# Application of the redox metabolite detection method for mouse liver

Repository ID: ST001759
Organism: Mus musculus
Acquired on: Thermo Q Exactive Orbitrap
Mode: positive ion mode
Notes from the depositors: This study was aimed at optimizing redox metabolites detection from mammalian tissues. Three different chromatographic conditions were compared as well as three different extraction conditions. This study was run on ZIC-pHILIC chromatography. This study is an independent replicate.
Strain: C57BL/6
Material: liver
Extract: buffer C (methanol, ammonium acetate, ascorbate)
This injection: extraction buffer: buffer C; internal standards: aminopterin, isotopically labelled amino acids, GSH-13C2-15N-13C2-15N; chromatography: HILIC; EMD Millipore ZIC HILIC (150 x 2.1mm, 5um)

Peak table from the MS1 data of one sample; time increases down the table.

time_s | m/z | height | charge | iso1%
762 | 144.102 | 2.4e4 | - | -
762 | 185.092 | 2.3e4 | - | -
764 | 130.933 | 2.7e4 | - | -
764 | 197.008 | 2.6e4 | - | -
766 | 297.960 | 2.9e4 | - | -
766 | 612.181 | 2.3e4 | - | -
768 | 209.154 | 3.7e4 | - | -
768 | 476.394 | 3.7e4 | - | -
768 | 174.992 | 3.2e4 | - | -
768 | 180.044 | 2.9e4 | - | -
768 | 155.118 | 2.9e4 | - | -
768 | 177.087 | 2.6e4 | - | -
768 | 557.246 | 2.5e4 | - | -
768 | 232.169 | 2.5e4 | - | -
768 | 332.999 | 2.5e4 | - | -
768 | 138.091 | 2.5e4 | - | -
768 | 225.196 | 2.2e4 | - | -
771 | 134.101 | 6.7e4 | - | -
771 | 132.102 | 6.6e4 | - | -
771 | 217.053 | 6.3e4 | - | -
771 | 138.055 | 3.6e4 | - | -
771 | 117.102 | 2.9e4 | - | -
771 | 240.142 | 2.8e4 | - | -
771 | 84.044 | 2.7e4 | - | -
773 | 177.061 | 1.3e5 | - | -
773 | 211.037 | 4.2e4 | - | -
773 | 252.063 | 3.8e4 | - | -
773 | 253.097 | 3.5e4 | - | -
773 | 317.000 | 3.4e4 | - | -
773 | 195.059 | 3.4e4 | - | -
773 | 758.220 | 3.2e4 | - | -
773 | 283.025 | 3.2e4 | - | -
773 | 535.265 | 2.8e4 | - | -
773 | 229.235 | 2.7e4 | - | -
773 | 179.064 | 2.5e4 | - | -
773 | 135.081 | 2.4e4 | - | -
773 | 226.097 | 2.4e4 | - | -
773 | 280.162 | 2.3e4 | - | -
775 | 155.079 | 1.1e5 | - | -
775 | 70.065 | 8.3e4 | - | -
775 | 212.071 | 3.0e4 | - | -
775 | 180.159 | 2.3e4 | - | -
777 | 139.018 | 1.6e5 | - | -
777 | 140.108 | 1.0e5 | - | -
777 | 122.084 | 8.4e4 | - | -
777 | 250.188 | 5.0e4 | - | -
777 | 415.211 | 3.8e4 | - | -
777 | 139.075 | 3.3e4 | - | -
777 | 154.086 | 2.9e4 | - | -
777 | 380.337 | 2.8e4 | - | -
777 | 252.123 | 2.7e4 | - | -
777 | 117.139 | 2.4e4 | - | -
779 | 191.139 | 2.6e5 | 1 | 9
779 | 184.181 | 2.9e4 | - | -
779 | 252.159 | 2.8e4 | - | -
779 | 125.038 | 2.8e4 | - | -
781 | 206.067 | 3.0e4 | - | -
781 | 232.170 | 2.7e4 | - | -
781 | 400.254 | 2.2e4 | - | -
784 | 131.162 | 3.7e4 | - | -
784 | 115.112 | 2.8e4 | - | -
784 | 158.118 | 2.5e4 | - | -
784 | 169.086 | 2.4e4 | - | -
786 | 74.098 | 4.5e4 | - | -
786 | 244.191 | 2.9e4 | - | -
786 | 102.091 | 2.5e4 | - | -
786 | 358.980 | 2.5e4 | - | -
786 | 230.140 | 2.3e4 | - | -
788 | 244.932 | 2.8e4 | - | -
788 | 142.086 | 2.7e4 | - | -
788 | 332.999 | 2.3e4 | - | -
790 | 493.350 | 2.8e4 | - | -
790 | 220.182 | 2.8e4 | - | -
790 | 135.081 | 2.6e4 | - | -
792 | 369.249 | 4.2e4 | - | -
792 | 168.123 | 3.4e4 | - | -
792 | 186.149 | 2.8e4 | - | -
792 | 125.096 | 2.5e4 | - | -
795 | 226.159 | 3.4e4 | - | -
795 | 173.165 | 3.2e4 | - | -
797 | 162.929 | 1.1e5 | - | -
797 | 684.201 | 4.2e4 | - | -
797 | 312.167 | 3.2e4 | - | -
797 | 150.027 | 2.7e4 | - | -
797 | 101.060 | 2.7e4 | - | -
797 | 444.332 | 2.7e4 | - | -
797 | 304.299 | 2.6e4 | - | -
797 | 372.066 | 2.6e4 | - | -
797 | 157.134 | 2.5e4 | - | -
797 | 185.117 | 2.2e4 | - | -
797 | 238.180 | 2.2e4 | - | -
797 | 178.131 | 2.2e4 | - | -
799 | 190.050 | 3.4e4 | - | -
799 | 197.008 | 3.0e4 | - | -
799 | 198.906 | 3.0e4 | - | -
799 | 226.904 | 2.8e4 | - | -
799 | 203.007 | 2.5e4 | - | -
799 | 139.075 | 2.2e4 | - | -
801 | 97.991 | 1.8e5 | - | -
801 | 189.135 | 1.3e5 | - | -
801 | 203.956 | 4.9e4 | - | -
801 | 526.431 | 3.9e4 | - | -
801 | 179.128 | 3.7e4 | - | -
801 | 153.091 | 3.3e4 | - | -
801 | 226.936 | 3.3e4 | - | -
801 | 294.227 | 3.3e4 | - | -
801 | 74.060 | 3.0e4 | - | -
801 | 148.025 | 2.9e4 | - | -
801 | 225.196 | 2.9e4 | - | -
801 | 125.038 | 2.6e4 | - | -
801 | 292.202 | 2.4e4 | - | -
801 | 280.162 | 2.4e4 | - | -
803 | 357.249 | 1.3e5 | - | -
803 | 144.102 | 9.4e4 | - | -
803 | 241.154 | 3.6e4 | - | -
803 | 214.180 | 3.5e4 | - | -
803 | 409.183 | 3.5e4 | - | -
803 | 435.300 | 3.1e4 | - | -
803 | 322.295 | 3.0e4 | - | -
803 | 273.960 | 2.9e4 | - | -
803 | 178.123 | 2.7e4 | - | -
803 | 218.895 | 2.6e4 | - | -
803 | 185.092 | 2.6e4 | - | -
803 | 570.457 | 2.3e4 | - | -
803 | 521.381 | 2.3e4 | - | -
803 | 287.221 | 2.2e4 | - | -
806 | 141.066 | 2.9e4 | - | -
806 | 348.070 | 2.8e4 | - | -
806 | 493.350 | 2.8e4 | - | -
806 | 535.264 | 2.8e4 | - | -
806 | 198.113 | 2.6e4 | - | -
806 | 123.117 | 2.6e4 | - | -
808 | 162.132 | 5.0e4 | - | -
808 | 236.897 | 4.8e4 | - | -
808 | 127.075 | 3.0e4 | - | -
808 | 220.133 | 2.9e4 | - | -
808 | 195.974 | 2.3e4 | - | -
808 | 332.999 | 2.3e4 | - | -
810 | 476.394 | 3.5e4 | - | -
810 | 125.096 | 3.5e4 | - | -
810 | 416.373 | 3.2e4 | - | -
810 | 222.113 | 2.6e4 | - | -
810 | 220.920 | 2.5e4 | - | -
812 | 139.018 | 1.5e5 | - | -
812 | 202.069 | 3.8e4 | - | -
812 | 104.107 | 3.2e4 | - | -
814 | 415.042 | 4.1e4 | - | -
814 | 350.326 | 2.9e4 | - | -
814 | 261.121 | 2.9e4 | - | -
814 | 139.075 | 2.6e4 | - | -
814 | 180.159 | 2.6e4 | - | -
814 | 488.300 | 2.6e4 | - | -
814 | 304.937 | 2.3e4 | - | -
814 | 185.117 | 2.3e4 | - | -
814 | 212.164 | 2.2e4 | - | -
816 | 145.170 | 3.4e4 | - | -
816 | 327.253 | 2.6e4 | - | -
819 | 342.139 | 1.1e5 | - | -
819 | 364.121 | 6.0e4 | - | -
819 | 242.914 | 3.5e4 | - | -
819 | 132.077 | 3.5e4 | - | -
819 | 169.086 | 2.9e4 | - | -
819 | 220.182 | 2.7e4 | - | -
819 | 357.282 | 2.4e4 | - | -
821 | 225.196 | 2.9e4 | - | -
821 | 118.068 | 2.5e4 | - | -
823 | 325.160 | 4.8e4 | - | -
823 | 274.910 | 3.9e4 | - | -
823 | 308.885 | 3.8e4 | - | -
823 | 521.381 | 2.7e4 | - | -
823 | 181.122 | 2.6e4 | - | -
825 | 316.188 | 4.5e4 | - | -
825 | 415.211 | 2.8e4 | - | -
825 | 190.050 | 2.7e4 | - | -
825 | 244.933 | 2.6e4 | - | -
825 | 351.937 | 2.4e4 | - | -
825 | 170.925 | 2.3e4 | - | -
825 | 260.912 | 2.2e4 | - | -
825 | 177.091 | 2.2e4 | - | -
827 | 157.170 | 8.5e4 | - | -
827 | 203.053 | 5.4e4 | - | -
827 | 557.246 | 3.2e4 | - | -
827 | 203.150 | 2.8e4 | - | -
827 | 312.167 | 2.4e4 | - | -
830 | 169.134 | 3.0e4 | - | -
832 | 332.999 | 2.3e4 | - | -
834 | 160.076 | 1.1e5 | - | -
836 | 186.185 | 2.8e4 | - | -
841 | 714.726 | 1.0e5 | - | -
841 | 659.670 | 3.2e4 | - | -
841 | 116.002 | 2.5e4 | - | -
842 | 342.139 | 1.2e5 | - | -
842 | 714.474 | 7.4e4 | - | -
842 | 327.078 | 3.0e4 | - | -
842 | 185.092 | 2.9e4 | - | -
842 | 332.005 | 2.7e4 | - | -
842 | 250.051 | 2.6e4 | - | -
844 | 714.893 | 9.8e4 | - | -
844 | 779.790 | 4.6e4 | - | -
844 | 291.024 | 4.3e4 | - | -
